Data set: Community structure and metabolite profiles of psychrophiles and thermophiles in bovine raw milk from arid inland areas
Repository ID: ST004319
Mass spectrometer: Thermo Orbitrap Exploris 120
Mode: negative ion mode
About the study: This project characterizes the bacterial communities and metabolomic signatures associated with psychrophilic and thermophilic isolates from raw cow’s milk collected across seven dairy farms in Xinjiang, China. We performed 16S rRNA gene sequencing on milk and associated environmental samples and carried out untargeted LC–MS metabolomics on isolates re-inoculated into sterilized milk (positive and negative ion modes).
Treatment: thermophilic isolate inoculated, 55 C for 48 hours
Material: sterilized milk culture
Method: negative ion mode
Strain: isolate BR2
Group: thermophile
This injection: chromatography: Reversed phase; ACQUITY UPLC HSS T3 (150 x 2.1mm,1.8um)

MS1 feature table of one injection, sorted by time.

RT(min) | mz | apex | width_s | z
5.29 | 292.105 | 1.3e4 | 5 | -
5.29 | 855.662 | 1.3e4 | 2 | -
5.30 | 785.177 | 4.0e4 | 3 | -
5.30 | 544.104 | 1.8e4 | 7 | -
5.30 | 538.987 | 1.8e4 | 5 | -
5.30 | 215.052 | 1.7e4 | 3 | -
5.30 | 164.072 | 1.6e4 | 10 | -
5.30 | 150.998 | 1.5e4 | 13 | -
5.30 | 124.988 | 1.3e4 | 3 | -
5.31 | 742.542 | 1.3e4 | 5 | -
5.31 | 737.160 | 6.0e4 | 3 | 1
5.31 | 837.085 | 2.0e4 | 2 | -
5.31 | 534.006 | 1.4e4 | 2 | -
5.31 | 141.020 | 1.4e4 | 4 | -
5.31 | 526.093 | 1.4e4 | 6 | -
5.31 | 447.220 | 1.3e4 | 3 | -
5.32 | 116.934 | 2.1e4 | 2 | -
5.32 | 576.188 | 1.7e4 | 6 | -
5.32 | 315.059 | 2.9e4 | 3 | -
5.32 | 379.270 | 1.5e4 | 4 | -
5.32 | 157.087 | 1.3e4 | 7 | -
5.33 | 378.054 | 2.4e4 | 2 | -
5.33 | 297.048 | 1.5e5 | 3 | 1
5.33 | 351.035 | 6.9e4 | 2 | 1
5.33 | 703.219 | 2.8e4 | 2 | -
5.33 | 309.154 | 1.8e4 | 8 | -
5.33 | 483.068 | 1.7e4 | 22 | -
5.33 | 483.048 | 1.5e4 | 6 | -
5.33 | 138.890 | 1.3e4 | 8 | -
5.34 | 328.169 | 1.0e5 | 3 | 1
5.34 | 118.927 | 8.1e4 | 1 | -
5.34 | 333.136 | 4.6e4 | 2 | -
5.34 | 199.852 | 4.4e4 | 44 | -
5.34 | 474.040 | 3.0e4 | 8 | -
5.34 | 395.106 | 2.9e4 | 2 | -
5.34 | 179.989 | 2.7e4 | 8 | -
5.34 | 355.188 | 2.7e4 | 3 | -
5.34 | 411.133 | 2.1e4 | 1 | -
5.34 | 597.425 | 2.0e4 | 2 | -
5.34 | 127.898 | 1.9e4 | 9 | -
5.34 | 410.129 | 1.8e4 | 1 | -
5.34 | 625.241 | 1.7e5 | 2 | 1
5.34 | 277.182 | 1.5e5 | 3 | 1
5.34 | 745.266 | 9.9e4 | 2 | 1
5.34 | 727.256 | 5.3e4 | 2 | 1
5.34 | 397.079 | 5.2e4 | 2 | -
5.34 | 558.349 | 4.7e4 | 1 | -
5.34 | 405.067 | 4.2e4 | 2 | -
5.34 | 350.126 | 4.0e4 | 2 | -
5.34 | 379.129 | 4.0e4 | 1 | -
5.34 | 685.208 | 3.5e4 | 1 | -
5.34 | 323.108 | 3.3e4 | 2 | -
5.34 | 235.122 | 2.6e4 | 2 | -
5.34 | 699.293 | 2.6e4 | 4 | -
5.34 | 376.858 | 2.5e4 | 3 | -
5.34 | 553.202 | 2.4e4 | 3 | -
5.34 | 907.174 | 2.0e4 | 5 | -
5.34 | 312.096 | 1.7e4 | 16 | -
5.34 | 355.112 | 1.4e4 | 2 | -
5.34 | 683.011 | 1.4e4 | 2 | -
5.35 | 114.934 | 1.5e5 | 37 | -
5.35 | 292.838 | 3.0e4 | 28 | -
5.35 | 283.192 | 2.7e4 | 7 | -
5.35 | 657.246 | 2.3e4 | 4 | -
5.35 | 272.962 | 1.9e4 | 1 | -
5.35 | 215.877 | 1.8e4 | 14 | -
5.35 | 288.046 | 1.7e4 | 3 | -
5.35 | 320.050 | 1.6e4 | 2 | -
5.35 | 223.098 | 1.6e4 | 2 | -
5.35 | 535.003 | 1.3e4 | 3 | -
5.35 | 236.106 | 1.3e4 | 3 | -
5.35 | 217.854 | 1.0e5 | 56 | -
5.35 | 279.197 | 6.5e4 | 3 | -
5.35 | 175.116 | 3.3e4 | 2 | -
5.35 | 356.020 | 2.7e4 | 20 | -
5.35 | 492.363 | 1.9e4 | 2 | -
5.35 | 334.052 | 1.8e4 | 9 | -
5.35 | 212.104 | 1.8e4 | 7 | -
5.35 | 253.094 | 1.7e4 | 3 | -
5.35 | 658.014 | 1.7e4 | 10 | -
5.35 | 285.208 | 1.7e4 | 3 | -
5.35 | 255.065 | 1.7e4 | 10 | -
5.35 | 717.528 | 1.7e4 | 3 | -
5.35 | 673.148 | 1.6e4 | 2 | -
5.35 | 153.869 | 1.3e4 | 6 | -
5.35 | 425.074 | 1.3e4 | 4 | -
5.36 | 275.042 | 9.7e4 | 3 | -
5.36 | 111.020 | 7.7e4 | 78 | -
5.36 | 473.039 | 7.7e4 | 16 | -
5.36 | 219.124 | 5.0e4 | 2 | -
5.36 | 294.983 | 4.2e4 | 3 | -
5.36 | 267.197 | 2.5e4 | 6 | -
5.36 | 354.027 | 2.4e4 | 2 | -
5.36 | 299.099 | 2.2e4 | 8 | -
5.36 | 230.987 | 2.2e4 | 4 | -
5.36 | 318.053 | 2.1e4 | 2 | -
5.36 | 361.082 | 1.9e4 | 3 | -
5.36 | 170.018 | 1.7e4 | 26 | -
5.36 | 241.181 | 1.6e4 | 2 | -
5.36 | 244.998 | 1.5e4 | 5 | -
